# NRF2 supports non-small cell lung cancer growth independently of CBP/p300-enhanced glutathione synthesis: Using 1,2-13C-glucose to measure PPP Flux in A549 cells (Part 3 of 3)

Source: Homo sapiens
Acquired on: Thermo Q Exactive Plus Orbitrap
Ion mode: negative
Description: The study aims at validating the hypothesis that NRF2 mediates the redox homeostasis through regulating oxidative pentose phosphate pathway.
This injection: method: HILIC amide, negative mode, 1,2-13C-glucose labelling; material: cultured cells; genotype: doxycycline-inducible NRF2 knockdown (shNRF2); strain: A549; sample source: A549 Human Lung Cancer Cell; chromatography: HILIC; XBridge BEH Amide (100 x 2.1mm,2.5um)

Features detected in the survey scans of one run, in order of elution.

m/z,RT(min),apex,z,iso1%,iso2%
61.017,11.82,4.9e6,-,-,-
82.953,11.82,4.0e6,-,-,-
88.039,11.83,1.4e6,-,-,-
127.000,11.83,1.0e6,-,-,-
121.028,11.83,4.3e5,-,-,-
88.039,11.85,1.4e6,-,-,-
127.000,11.85,1.0e6,-,-,-
119.034,11.85,5.3e5,-,-,-
91.030,11.85,1.0e6,-,-,-
116.927,11.88,1.2e6,-,-,-
127.000,11.88,1.2e6,-,-,-
84.950,11.89,1.5e6,-,-,-
89.023,11.89,1.8e6,-,-,-
154.947,11.89,1.0e6,-,-,-
61.017,11.90,5.1e6,-,-,-
82.953,11.90,4.1e6,-,-,-
88.039,11.90,1.4e6,-,-,-
61.017,11.91,4.9e6,-,-,-
82.953,11.92,4.1e6,-,-,-
88.039,11.92,1.2e6,-,-,-
84.950,11.92,1.4e6,-,-,-
91.030,11.92,9.1e5,-,-,-
127.000,11.93,1.1e6,-,-,-
119.034,11.93,5.3e5,-,-,-
89.023,11.94,1.7e6,-,-,-
84.950,11.94,1.4e6,-,-,-
82.953,11.95,4.1e6,-,-,-
91.030,11.96,9.4e5,-,-,-
96.968,11.97,1.2e6,-,-,-
61.017,11.97,5.2e6,-,-,-
84.950,11.99,1.5e6,-,-,-
88.039,11.99,1.2e6,-,-,-
114.055,11.99,5.3e5,-,-,-
116.927,11.99,1.2e6,-,-,-
96.968,12.00,1.1e6,-,-,-
119.034,12.03,5.0e5,-,-,-
89.023,12.04,1.8e6,-,-,-
61.987,12.05,2.8e6,-,-,-
116.927,12.05,1.2e6,-,-,-
119.034,12.06,4.8e5,-,-,-
61.017,12.09,4.9e6,-,-,-
116.927,12.09,1.2e6,-,-,-
61.987,12.10,3.0e6,-,-,-
88.039,12.10,1.3e6,-,-,-
96.968,12.10,1.2e6,-,-,-
61.987,12.12,2.8e6,-,-,-
111.019,12.14,9.9e5,-,-,-
134.046,12.15,1.1e6,-,-,-
82.953,12.15,4.2e6,-,-,-
119.034,12.16,5.3e5,-,-,-
61.987,12.17,2.8e6,-,-,-
116.927,12.17,1.2e6,-,-,-
96.968,12.17,1.2e6,-,-,-
88.039,12.17,1.3e6,-,-,-
84.950,12.18,1.4e6,-,-,-
127.000,12.19,1.1e6,-,-,-
61.017,12.20,5.1e6,-,-,-
61.017,12.21,5.1e6,-,-,-
134.046,12.21,1.2e6,-,-,-
111.019,12.21,1.0e6,-,-,-
61.017,12.22,5.1e6,-,-,-
84.950,12.22,1.5e6,-,-,-
127.000,12.22,1.1e6,-,-,-
121.029,12.22,4.4e5,-,-,-
61.017,12.23,5.0e6,-,-,-
82.953,12.23,4.2e6,-,-,-
111.019,12.23,1.0e6,-,-,-
61.987,12.24,2.9e6,-,-,-
116.927,12.24,1.2e6,-,-,-
91.030,12.24,9.3e5,-,-,-
119.034,12.24,5.1e5,-,-,-
89.023,12.24,1.8e6,-,-,-
119.034,12.26,4.9e5,-,-,-
61.987,12.28,2.8e6,-,-,-
88.039,12.28,1.3e6,-,-,-
91.030,12.29,8.6e5,-,-,-
82.953,12.30,4.1e6,-,-,-
127.000,12.30,1.1e6,-,-,-
111.019,12.30,9.7e5,-,-,-
91.030,12.30,9.8e5,-,-,-
116.927,12.33,1.2e6,-,-,-
82.953,12.34,4.2e6,-,-,-
61.987,12.34,2.8e6,-,-,-
84.950,12.34,1.5e6,-,-,-
119.034,12.34,5.3e5,-,-,-
96.968,12.35,1.2e6,-,-,-
116.971,12.35,4.0e5,-,-,-
127.000,12.36,1.3e6,-,-,-
91.030,12.36,9.8e5,-,-,-
88.039,12.37,1.2e6,-,-,-
134.046,12.37,1.2e6,-,-,-
119.034,12.37,5.1e5,1,7,-
96.968,12.38,1.2e6,-,-,-
116.927,12.39,1.2e6,-,-,-
82.953,12.40,4.3e6,-,-,-
61.987,12.40,2.9e6,-,-,-
96.968,12.41,1.2e6,-,-,-
116.927,12.42,1.2e6,-,-,-
127.000,12.43,1.3e6,-,-,-
61.987,12.43,2.8e6,-,-,-
96.968,12.43,1.2e6,-,-,-
88.039,12.44,1.2e6,-,-,-
134.046,12.44,1.2e6,-,-,-
84.950,12.44,1.6e6,-,-,-
116.927,12.46,1.2e6,-,-,-
119.034,12.46,5.7e5,1,7,-
116.927,12.48,1.2e6,-,-,-
134.046,12.48,1.1e6,-,-,-
111.019,12.49,9.8e5,-,-,-
96.968,12.49,1.2e6,-,-,-
127.000,12.50,1.5e6,-,-,-
111.019,12.51,9.5e5,-,-,-
61.987,12.53,2.7e6,-,-,-
134.046,12.53,1.2e6,-,-,-
116.971,12.55,5.2e5,-,-,-
96.968,12.55,1.3e6,-,-,-
91.030,12.57,1.0e6,-,-,-
61.987,12.57,2.8e6,-,-,-
119.034,12.57,6.2e5,-,-,-
82.953,12.58,4.5e6,-,-,-
134.046,12.58,1.1e6,-,-,-
127.000,12.61,1.5e6,-,-,-
111.019,12.62,8.7e5,-,-,-
134.046,12.63,1.1e6,-,-,-
96.968,12.63,1.4e6,-,-,-
91.030,12.63,1.0e6,-,-,-
119.034,12.65,6.5e5,-,-,-
82.953,12.66,4.7e6,-,-,-
61.987,12.66,2.9e6,-,-,-
116.927,12.66,1.2e6,-,-,-
89.023,12.69,2.2e6,-,-,-
127.000,12.71,1.4e6,-,-,-
96.968,12.71,1.4e6,-,-,-
116.927,12.71,1.3e6,-,-,-
91.030,12.71,1.0e6,-,-,-
82.953,12.72,4.7e6,-,-,-
61.987,12.73,3.0e6,-,-,-
127.000,12.73,1.4e6,-,-,-
111.019,12.73,9.4e5,-,-,-
134.046,12.74,1.1e6,-,-,-
96.968,12.75,1.4e6,-,-,-
82.953,12.76,4.7e6,-,-,-
84.950,12.76,1.7e6,-,-,-
111.019,12.76,8.7e5,-,-,-
88.039,12.77,1.1e6,-,-,-
127.000,12.77,1.5e6,-,-,-
61.987,12.78,3.1e6,-,-,-
134.046,12.80,1.2e6,-,-,-
96.968,12.80,1.4e6,-,-,-
111.019,12.80,8.9e5,-,-,-
61.987,12.80,3.0e6,-,-,-
84.950,12.80,1.8e6,-,-,-
119.034,12.81,8.8e5,-,-,-
116.971,12.81,4.4e5,-,-,-
84.950,12.82,1.8e6,-,-,-
115.039,12.82,5.0e5,1,8,-
89.023,12.83,2.2e6,-,-,-
127.000,12.83,1.5e6,-,-,-
61.987,12.84,3.2e6,-,-,-
89.023,12.85,2.2e6,-,-,-
84.950,12.85,2.0e6,-,-,-
134.046,12.85,1.2e6,-,-,-
61.987,12.86,3.4e6,-,-,-
130.086,12.86,5.4e5,-,-,-
311.169,12.86,6.9e5,1,21,-
116.933,12.87,4.3e5,-,-,-
84.950,12.87,2.0e6,-,-,-
325.185,12.87,8.8e5,-,-,-
119.034,12.87,7.7e5,-,-,-
339.200,12.87,6.2e5,1,21,6
116.927,12.88,1.7e6,-,-,-
111.019,12.88,8.7e5,-,-,-
346.260,12.89,4.8e5,-,-,-
116.933,12.89,5.0e5,-,-,-
84.950,12.90,2.0e6,-,-,-
281.249,12.90,5.5e5,1,20,-
116.927,12.92,1.8e6,-,-,-
127.000,12.92,1.2e6,-,-,-
283.264,12.92,4.3e6,1,20,2
61.987,12.95,3.6e6,-,-,-
116.971,12.95,3.9e5,-,-,-
134.046,12.96,1.7e6,-,-,-
61.987,12.97,3.9e6,-,-,-
116.927,12.97,2.0e6,-,-,-
84.950,12.97,1.9e6,-,-,-
116.933,12.99,8.8e5,-,-,-
